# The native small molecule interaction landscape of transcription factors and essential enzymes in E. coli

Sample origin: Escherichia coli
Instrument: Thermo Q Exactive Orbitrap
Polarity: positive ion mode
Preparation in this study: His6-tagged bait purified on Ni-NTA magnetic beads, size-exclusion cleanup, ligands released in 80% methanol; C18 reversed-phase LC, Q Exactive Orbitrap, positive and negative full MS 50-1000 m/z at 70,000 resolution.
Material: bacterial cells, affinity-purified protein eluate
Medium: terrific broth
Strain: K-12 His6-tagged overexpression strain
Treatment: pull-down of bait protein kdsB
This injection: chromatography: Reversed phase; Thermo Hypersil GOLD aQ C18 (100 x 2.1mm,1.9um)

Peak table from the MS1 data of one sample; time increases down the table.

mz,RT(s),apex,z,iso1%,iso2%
146.925,8,2.8e4,-,-,-
235.140,11,5.0e4,-,-,-
380.873,11,3.8e4,-,-,-
202.068,20,3.9e4,-,-,-
229.121,20,3.7e4,-,-,-
234.041,20,2.3e4,-,-,-
129.957,21,3.6e4,-,-,-
378.101,21,2.8e4,-,-,-
162.148,24,2.7e4,-,-,-
208.896,24,1.8e4,-,-,-
704.800,25,2.4e4,-,-,-
164.929,26,4.8e4,-,-,-
328.853,27,4.4e4,-,-,-
367.148,29,4.6e4,-,-,-
332.147,29,3.4e4,-,-,-
393.828,29,2.5e4,-,-,-
314.830,30,5.3e4,-,-,-
241.231,30,3.4e4,-,-,-
430.947,30,3.0e4,-,-,-
130.987,30,2.8e4,-,-,-
162.022,31,5.5e4,-,-,-
284.176,33,2.8e4,-,-,-
201.232,34,3.2e4,-,-,-
229.121,35,2.6e4,-,-,-
260.171,36,3.5e4,-,-,-
704.800,38,3.4e4,-,-,-
142.016,39,3.6e4,-,-,-
240.221,40,3.4e4,-,-,-
182.897,42,2.8e4,-,-,-
194.048,43,3.8e4,-,-,-
258.023,43,3.3e4,-,-,-
403.980,45,3.9e4,-,-,-
196.070,45,2.5e4,-,-,-
159.149,47,4.5e4,-,-,-
443.973,47,3.8e4,-,-,-
297.212,51,5.2e4,-,-,-
118.259,76,5.9e4,-,-,-
493.972,76,5.6e4,-,-,-
118.020,80,4.4e4,-,-,-
877.815,84,4.8e4,-,-,-
302.004,89,6.3e4,-,-,-
531.148,89,6.3e4,-,-,-
134.117,89,5.7e4,-,-,-
575.111,89,5.5e4,-,-,-
121.130,89,5.2e4,-,-,-
159.149,90,5.4e4,-,-,-
118.225,90,5.2e4,-,-,-
319.189,91,4.8e4,-,-,-
117.986,93,4.8e4,-,-,-
111.065,93,4.0e4,-,-,-
292.180,96,4.9e4,-,-,-
317.219,96,4.0e4,-,-,-
698.765,99,5.5e4,-,-,-
906.773,102,5.1e4,-,-,-
822.791,102,3.9e4,-,-,-
968.774,102,3.7e4,-,-,-
200.104,102,3.3e4,-,-,-
804.754,103,6.3e4,-,-,-
276.913,103,4.8e4,-,-,-
260.886,104,5.4e4,-,-,-
884.792,105,5.3e4,-,-,-
1136.737,105,5.2e4,-,-,-
408.868,105,5.2e4,-,-,-
327.855,107,5.2e4,-,-,-
742.755,107,4.5e4,-,-,-
771.942,107,3.8e4,-,-,-
180.901,112,4.7e4,-,-,-
687.960,119,3.6e4,-,-,-
146.153,121,4.8e4,-,-,-
220.246,122,4.7e4,-,-,-
137.115,122,4.3e4,-,-,-
328.852,122,3.4e4,-,-,-
156.918,122,3.3e4,-,-,-
146.925,125,4.0e4,-,-,-
202.216,125,3.5e4,-,-,-
221.892,127,6.5e4,-,-,-
235.139,127,6.4e4,-,-,-
170.177,127,3.1e4,-,-,-
625.961,127,2.4e4,-,-,-
392.829,128,3.2e4,-,-,-
180.901,130,4.7e4,-,-,-
202.083,131,3.5e4,-,-,-
218.045,132,4.9e4,-,-,-
134.117,132,4.8e4,-,-,-
263.069,132,3.2e4,-,-,-
105.131,132,3.0e4,-,-,-
326.858,135,6.3e4,-,-,-
367.148,135,3.3e4,-,-,-
240.221,136,4.3e4,-,-,-
201.069,136,4.2e4,-,-,-
198.039,136,4.2e4,-,-,-
200.980,137,6.4e4,-,-,-
196.070,137,5.1e4,-,-,-
217.084,139,4.4e4,-,-,-
111.092,139,4.4e4,-,-,-
146.925,139,3.6e4,-,-,-
877.817,141,3.9e4,-,-,-
152.070,141,3.8e4,-,-,-
170.177,141,2.7e4,-,-,-
260.885,143,4.3e4,-,-,-
1391.373,144,3.8e4,-,-,-
222.962,146,4.2e4,-,-,-
222.889,146,2.8e4,-,-,-
303.103,149,5.4e4,-,-,-
356.855,149,4.6e4,-,-,-
279.263,152,4.8e4,-,-,-
234.076,152,3.5e4,-,-,-
193.050,153,3.7e4,-,-,-
176.057,154,6.0e4,-,-,-
219.085,154,3.8e4,-,-,-
117.959,157,4.3e4,-,-,-
443.973,157,4.3e4,-,-,-
170.177,157,4.1e4,-,-,-
195.066,158,5.2e4,-,-,-
322.171,159,6.5e4,-,-,-
242.029,159,6.1e4,-,-,-
339.007,159,4.3e4,-,-,-
169.027,159,2.8e4,-,-,-
137.115,160,4.5e4,-,-,-
202.216,162,4.6e4,-,-,-
198.039,162,4.5e4,-,-,-
180.101,162,3.8e4,-,-,-
260.063,163,4.4e4,-,-,-
615.909,164,3.3e4,-,-,-
363.197,166,4.2e4,-,-,-
158.986,167,6.0e4,-,-,-
877.818,167,4.1e4,-,-,-
241.230,167,3.4e4,-,-,-
258.023,168,5.1e4,-,-,-
224.257,169,4.0e4,-,-,-
273.035,171,4.2e4,-,-,-
193.050,171,3.8e4,-,-,-
575.111,172,3.9e4,-,-,-
204.247,172,3.8e4,-,-,-
116.107,172,3.1e4,-,-,-
202.083,173,3.1e4,-,-,-
298.017,176,6.4e4,-,-,-
146.153,176,4.3e4,-,-,-
194.048,176,3.6e4,-,-,-
111.092,176,3.4e4,-,-,-
159.149,177,5.9e4,-,-,-
293.243,177,5.3e4,-,-,-
152.070,177,4.3e4,-,-,-
350.158,177,3.7e4,-,-,-
217.084,180,5.8e4,-,-,-
180.101,180,5.7e4,-,-,-
404.179,180,5.7e4,-,-,-
509.140,180,5.6e4,-,-,-
339.007,180,3.7e4,-,-,-
118.225,180,3.2e4,-,-,-
139.988,181,5.8e4,-,-,-
241.230,182,4.2e4,-,-,-
338.009,184,5.5e4,-,-,-
375.139,184,4.7e4,-,-,-
306.093,184,3.6e4,-,-,-
403.980,184,3.2e4,-,-,-
1391.374,185,5.3e4,-,-,-
201.069,186,4.7e4,-,-,-
117.986,186,4.1e4,-,-,-
178.158,187,3.8e4,-,-,-
295.168,190,3.9e4,-,-,-
317.210,190,3.2e4,-,-,-
132.138,191,6.5e4,-,-,-
137.115,193,5.4e4,-,-,-
350.158,193,3.7e4,-,-,-
377.178,194,5.2e4,-,-,-
240.221,194,4.9e4,-,-,-
125.113,196,3.9e4,-,-,-
399.160,199,3.6e4,-,-,-
178.158,201,4.9e4,-,-,-
260.063,201,4.6e4,-,-,-
302.034,205,5.3e4,-,-,-
402.295,207,5.0e4,-,-,-
319.167,208,4.3e4,-,-,-
575.111,209,6.1e4,-,-,-
399.160,209,5.1e4,-,-,-
415.131,209,3.7e4,-,-,-
469.276,212,5.6e4,-,-,-
146.154,216,3.8e4,-,-,-
272.233,216,3.7e4,-,-,-
563.959,217,3.0e4,-,-,-
493.407,218,4.4e4,-,-,-
309.168,219,6.4e4,-,-,-
159.149,221,3.6e4,-,-,-
252.119,225,4.2e4,-,-,-
302.228,225,4.2e4,-,-,-
226.904,227,5.5e4,-,-,-
317.210,227,4.0e4,-,-,-
324.169,227,3.8e4,-,-,-
137.115,228,4.9e4,-,-,-
375.266,232,6.0e4,-,-,-
224.257,234,4.9e4,-,-,-
180.101,235,4.1e4,-,-,-
404.179,236,4.4e4,-,-,-
370.042,236,4.0e4,-,-,-
319.167,241,4.6e4,-,-,-
531.148,242,5.6e4,-,-,-
202.216,242,5.2e4,-,-,-
399.160,244,4.9e4,-,-,-
279.264,246,4.4e4,-,-,-
